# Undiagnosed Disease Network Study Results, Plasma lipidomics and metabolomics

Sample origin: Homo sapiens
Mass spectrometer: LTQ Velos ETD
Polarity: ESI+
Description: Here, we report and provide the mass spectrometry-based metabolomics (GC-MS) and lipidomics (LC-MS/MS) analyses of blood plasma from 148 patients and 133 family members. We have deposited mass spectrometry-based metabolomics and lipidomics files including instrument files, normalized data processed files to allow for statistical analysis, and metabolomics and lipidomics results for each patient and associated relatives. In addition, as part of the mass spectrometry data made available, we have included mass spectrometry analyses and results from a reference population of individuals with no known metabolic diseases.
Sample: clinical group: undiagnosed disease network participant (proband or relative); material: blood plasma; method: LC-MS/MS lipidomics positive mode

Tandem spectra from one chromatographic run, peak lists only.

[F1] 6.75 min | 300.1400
strong (>30%): 282.0503 283.1615
medium (5-30%): 144.8950 184.0829 199.8059 205.1614 222.1825 224.1489 226.1687 239.9848 241.0877 256.9564 264.3223 272.1444

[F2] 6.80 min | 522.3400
strong (>30%): 104.1068 184.0732 185.0768
medium (5-30%): 105.1100 186.0776 504.3346 522.3457
weak (<5%): 106.1106 124.9993 258.1089 260.1128 339.2801 503.3281

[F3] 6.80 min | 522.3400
strong (>30%): 503.3096 504.2865
medium (5-30%): 183.9897 184.9940 185.9957
weak (<5%): 502.3278

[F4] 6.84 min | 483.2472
strong (>30%): 184.0733 483.2480
medium (5-30%): 104.1068 146.9818 337.2740 464.3134
weak (<5%): 105.1101 185.0769 258.1103 299.2582 359.2557 405.2385 439.2224 465.3163

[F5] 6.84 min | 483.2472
strong (>30%): 183.9867 464.2471 465.2267
medium (5-30%): 104.0285 146.8850 359.2019
weak (<5%): 184.9828 337.2214 439.2469 466.2970

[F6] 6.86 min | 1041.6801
strong (>30%): 104.1068 184.0732 520.3397 521.3425 522.3453
medium (5-30%): 105.1101 185.0768 186.0775 502.3289 503.3336 504.3343
weak (<5%): 124.9998 258.1091 338.2762

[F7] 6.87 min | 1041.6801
strong (>30%): 520.2658 521.2601 522.2336
medium (5-30%): 502.2454 503.2520 504.2593 535.2734 623.3547 624.3445 625.3547
weak (<5%): 534.3333 536.3701 982.4965 1023.5817

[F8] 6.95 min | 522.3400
strong (>30%): 104.1067 184.0731 185.0768
medium (5-30%): 105.1100 186.0775 504.3339 522.3454
weak (<5%): 106.1101 124.9996 258.1104 259.1135 337.2756 339.2807 461.2027

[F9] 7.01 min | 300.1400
strong (>30%): 168.1286 229.0873 234.0968 240.1179 282.2709 283.2184
medium (5-30%): 97.1006 127.1005 128.0399 163.0818 174.0520 226.1371 239.1670 265.0976

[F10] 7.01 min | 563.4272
strong (>30%): 339.2505 563.4282
medium (5-30%): 247.1669
weak (<5%): 147.0473 283.1881

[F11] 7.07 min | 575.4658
strong (>30%): 557.3937
medium (5-30%): 373.3010 389.2944 461.3302 463.3201 465.3155 521.3824 539.3939
weak (<5%): 279.1454 377.2986 387.3089 433.3191 445.3860 575.4574

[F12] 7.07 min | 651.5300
strong (>30%): 219.1743 595.2585
medium (5-30%): 163.1121 184.0733 539.1964
weak (<5%): 130.1040 197.2361 284.9897 285.8858 316.2423 377.0891 443.9715 557.9846 593.3380

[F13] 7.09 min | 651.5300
strong (>30%): 219.0753 595.1384
medium (5-30%): 591.3272 593.2192 619.3641 633.3329
weak (<5%): 184.0857 493.2150 566.3284 567.2230 607.3638 608.3967 615.2505 634.3527

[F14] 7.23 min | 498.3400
strong (>30%): 184.0732 185.0769 186.0775
medium (5-30%): 498.3458
weak (<5%): 104.1069 480.3344

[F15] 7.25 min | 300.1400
strong (>30%): 282.2645 283.1374
medium (5-30%): 151.0096 225.2650 234.1919 257.2545 265.2363
weak (<5%): 100.0963 143.0077 175.9969 190.1701 199.1723 243.2230 283.8484

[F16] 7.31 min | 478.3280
strong (>30%): 419.2473 460.3256 478.3228
medium (5-30%): 337.2436 420.2288 441.3450 442.3653 459.3698
weak (<5%): 163.0055 283.3018 417.3435 431.3512 432.3572 461.3377

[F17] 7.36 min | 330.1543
strong (>30%): 186.0347 207.0171 268.1980
medium (5-30%): 145.1285 187.1926 258.0778 269.2218 270.1567 272.2711 295.1332 311.2175 312.2355 313.0647 330.1535

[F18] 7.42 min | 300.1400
strong (>30%): 240.1260 265.0052 282.2182 283.1510
medium (5-30%): 90.0067 102.0451 132.0085 180.8453 183.1001 193.0269 194.1506 195.0997 228.1288 271.2095

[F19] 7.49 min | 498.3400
strong (>30%): 104.1068 184.0732 185.0768
medium (5-30%): 105.1101 186.0777 480.3350 498.3456
weak (<5%): 106.1107 259.1126 314.2772 315.2791 479.3332

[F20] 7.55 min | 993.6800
strong (>30%): 104.1068 184.0733 496.3402 497.3432 498.3454
medium (5-30%): 105.1101 185.0770 186.0775 478.3294 479.3326 480.3349
weak (<5%): 124.9997 258.1105 313.2744

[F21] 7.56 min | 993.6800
strong (>30%): 496.3467 497.3212 498.3070
medium (5-30%): 478.3160 479.3097 480.3005 511.3500 599.3781 600.4272 601.4085
weak (<5%): 510.3400 512.3583 934.6662 975.6392

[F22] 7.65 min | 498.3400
strong (>30%): 104.1068 184.0732 185.0768 186.0777 498.3452
medium (5-30%): 105.1101 480.3346
weak (<5%): 106.1104 124.9994 259.1143 313.2722 315.2781

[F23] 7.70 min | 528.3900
strong (>30%): 104.1068 184.0730
medium (5-30%): 98.9375 107.8796 146.1945 261.9142 462.6657 510.3876 522.4322

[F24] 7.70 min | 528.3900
strong (>30%): 511.3227
medium (5-30%): 183.9792 510.3897
weak (<5%): 511.9538

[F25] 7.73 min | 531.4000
strong (>30%): 104.1068 184.0732 185.0768 531.4048
medium (5-30%): 105.1101 186.0776 513.3942
weak (<5%): 106.1102 124.9996 259.1137 348.3427 454.3214

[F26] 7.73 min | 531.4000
strong (>30%): 512.3655 513.3346
medium (5-30%): 183.9648 184.9634 185.9889
weak (<5%): 511.3370

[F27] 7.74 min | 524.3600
strong (>30%): 505.2930 506.2603
medium (5-30%): 183.9605 185.0000 185.9785
weak (<5%): 504.2800

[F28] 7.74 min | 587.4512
strong (>30%): 104.1067
medium (5-30%): 113.0868 327.7764 348.1895 455.6765 485.2552 492.3035
weak (<5%): 176.1751 245.2525

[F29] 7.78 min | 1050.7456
strong (>30%): 104.1068 184.0732 522.3555 529.3991
medium (5-30%): 504.3449 511.3883
weak (<5%): 124.9997 258.1101 339.2895 346.3338 523.3583 528.3980

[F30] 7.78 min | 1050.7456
strong (>30%): 522.2997 529.3459
medium (5-30%): 504.2990 511.3483 536.3621 625.4114 632.4167
weak (<5%): 523.2601 528.3415 543.3608 991.5651

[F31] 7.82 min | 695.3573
strong (>30%): 184.0559 677.4055
medium (5-30%): 267.0615 397.2098 544.4227 547.4345 552.4820 635.5054 639.3788 644.0093 656.8767 676.4622 678.3585 686.9150

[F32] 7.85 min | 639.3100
strong (>30%): 583.2485
medium (5-30%): 394.0896 395.0916 526.1836 527.1859 582.2457 639.3123
weak (<5%): 337.0236 338.0265 339.0279 393.0869 470.1217 471.1240 525.1804

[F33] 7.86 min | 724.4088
strong (>30%): 637.1807 638.2408 659.4189 706.4604 707.3389
medium (5-30%): 462.2974 544.1863 545.1071 585.7169 621.2773 649.5412 677.3529 688.2894 715.5066

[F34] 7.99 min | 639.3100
strong (>30%): 583.2484
medium (5-30%): 394.0896 395.0909 526.1837 527.1859 582.2459 639.3118
weak (<5%): 337.0243 338.0264 339.0274 393.0857 470.1204 471.1226 525.1752

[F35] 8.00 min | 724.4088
strong (>30%): 471.2183 545.5354 607.4713 635.5272 637.4009 638.3711 639.5969 659.4861 665.3535 688.2371 690.4536 705.3320 706.2734 707.2701

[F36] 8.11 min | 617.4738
strong (>30%): 337.1875 339.2054
medium (5-30%): 338.1699 532.2714 599.4266
weak (<5%): 335.2624 336.4182 433.2507 557.3948 598.4012 600.3731

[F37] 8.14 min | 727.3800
strong (>30%): 613.2676 669.3314 727.3854
medium (5-30%): 369.1828
weak (<5%): 91.9928 97.8844 177.9597 380.3044 458.9176 493.6890 501.0734 511.8779 577.1396

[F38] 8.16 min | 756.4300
strong (>30%): 613.2670 669.3321
medium (5-30%): 369.1817 756.4357
weak (<5%): 91.0387 184.0724 207.1619 253.7315 406.0860 557.2069 716.3270 723.1434

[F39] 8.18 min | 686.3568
strong (>30%): 140.0840 179.7880 184.0727 255.2329 286.9670 368.4336 386.2068 401.2066 457.1550 480.9596 512.3632 551.0540 565.5328 570.9622

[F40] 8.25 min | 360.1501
strong (>30%): 283.1441 343.2404
medium (5-30%): 202.8695 255.1828 300.1625 301.0560 311.1466 342.0910
weak (<5%): 96.0536 113.1003 119.0824 163.1934 272.1383 344.0784

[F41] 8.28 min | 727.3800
strong (>30%): 669.3307 727.3869
medium (5-30%): 308.2458 369.1812 613.2696
weak (<5%): 165.9609 208.9113 405.0290 460.8363 480.9941 568.2949 575.5569 598.1466 675.5417

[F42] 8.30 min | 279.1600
strong (>30%): 148.9409 205.0276
medium (5-30%): 243.2581 261.1954
weak (<5%): 109.1362 123.0713 137.0159 151.0932 165.1557 173.0173 179.1149 195.1381 204.0051 223.1429

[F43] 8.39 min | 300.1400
strong (>30%): 264.3002 282.3063 283.3194
medium (5-30%): 111.1427 143.0233 164.9681 166.1249 212.2631 226.2480 227.0711 228.2589 237.1334 265.2912 284.1344

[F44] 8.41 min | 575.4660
strong (>30%): 125.0961 171.1017 389.3413 539.4456 557.4561 575.4736
medium (5-30%): 95.0853 97.1010 109.1010 189.1121 387.3612 403.3572 461.3625 521.4355

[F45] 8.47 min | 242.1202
strong (>30%): 182.1100 224.1892 225.1414
medium (5-30%): 123.0403 164.1570 168.0934 172.1615 182.9560 195.0336 196.1874 199.0766 200.9563 213.2089
weak (<5%): 185.0484

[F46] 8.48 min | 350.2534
strong (>30%): 171.1200
medium (5-30%): 115.0937 133.1044 143.0887 218.1572 350.2540
weak (<5%): 117.0730 135.0836 144.1204

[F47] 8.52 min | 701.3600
strong (>30%): 401.2088
medium (5-30%): 241.0627 245.0939 701.3586
weak (<5%): 184.0733 189.0313 297.1253 301.1564 315.1359 345.1464 371.1980 645.2943

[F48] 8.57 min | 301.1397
strong (>30%): 301.1431
weak (<5%): 240.2322 245.0783

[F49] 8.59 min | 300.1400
strong (>30%): 264.2387 276.9851 282.0487 283.1044
medium (5-30%): 136.9753 183.0796 194.1678 204.9900 240.0298 265.1723 268.3164 271.2495 283.9626 291.1920

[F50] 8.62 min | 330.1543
strong (>30%): 207.0456
medium (5-30%): 145.0603 185.9919 255.2097 256.0984 258.1067 268.2603 269.1707 270.1147 271.1073 295.1950 311.1858 312.3020 313.1859

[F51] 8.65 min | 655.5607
strong (>30%): 301.1630 375.1867 573.4405 597.4479 638.4467
medium (5-30%): 373.2487 374.3086 377.2231 399.1324 595.3707 599.3147 614.5062 620.4186 637.6365

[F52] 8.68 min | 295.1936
strong (>30%): 277.2355
medium (5-30%): 123.0267 149.0151 151.1960 163.1388 181.1206 207.0495 235.1060 236.2919 237.2289 249.2216 259.2132 263.2231 278.1370

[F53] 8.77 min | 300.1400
strong (>30%): 282.2348 283.2400
medium (5-30%): 95.0902 113.9106 134.0251 135.0237 156.1360 180.9987 239.2048 239.9613 265.2106 267.3092
weak (<5%): 198.2369 266.2301

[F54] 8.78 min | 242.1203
strong (>30%): 182.0560 224.1256
medium (5-30%): 123.0766 152.9921 169.1285 174.0098 181.1308 196.1433 200.1323 200.8969 223.1740 225.2547
weak (<5%): 142.1297 199.2267

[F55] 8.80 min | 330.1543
strong (>30%): 186.0790 207.0416 313.1536
medium (5-30%): 145.0521 183.1275 255.1638 258.1276 268.2877 269.3023 270.2760 272.1115 295.2694 311.2837 312.2138

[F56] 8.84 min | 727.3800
strong (>30%): 327.2191 642.2650 669.4635 709.3481
medium (5-30%): 355.1449 607.5620 613.3582 649.4436 663.9974 666.4214 667.3949 668.8180 681.6595 710.5016

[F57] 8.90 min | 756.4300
strong (>30%): 613.2546 669.2992 713.5496
medium (5-30%): 635.3864 658.4916 661.4551 662.5068 670.7968 671.4583 687.7575 696.0724 697.2639 698.4924 738.2059

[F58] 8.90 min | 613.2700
strong (>30%): 313.1198 557.2059 613.2679
medium (5-30%): 283.1093 369.1824 501.1433
weak (<5%): 181.0259 189.0313 227.0463 245.0938 297.1249 327.1346 383.1981 445.8540

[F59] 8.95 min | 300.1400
strong (>30%): 283.1684
medium (5-30%): 144.0130 224.0841 240.0201 264.2031 282.1128
weak (<5%): 180.1384 182.9818 187.0369 216.9302 231.0840 254.2288 259.1116 270.8406

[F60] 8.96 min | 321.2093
strong (>30%): 303.1915
medium (5-30%): 89.0458 123.1406 133.1247 137.0377 191.2119 192.0776 195.1854 207.1624 233.1617 261.1794 262.2816 279.1507 303.9631
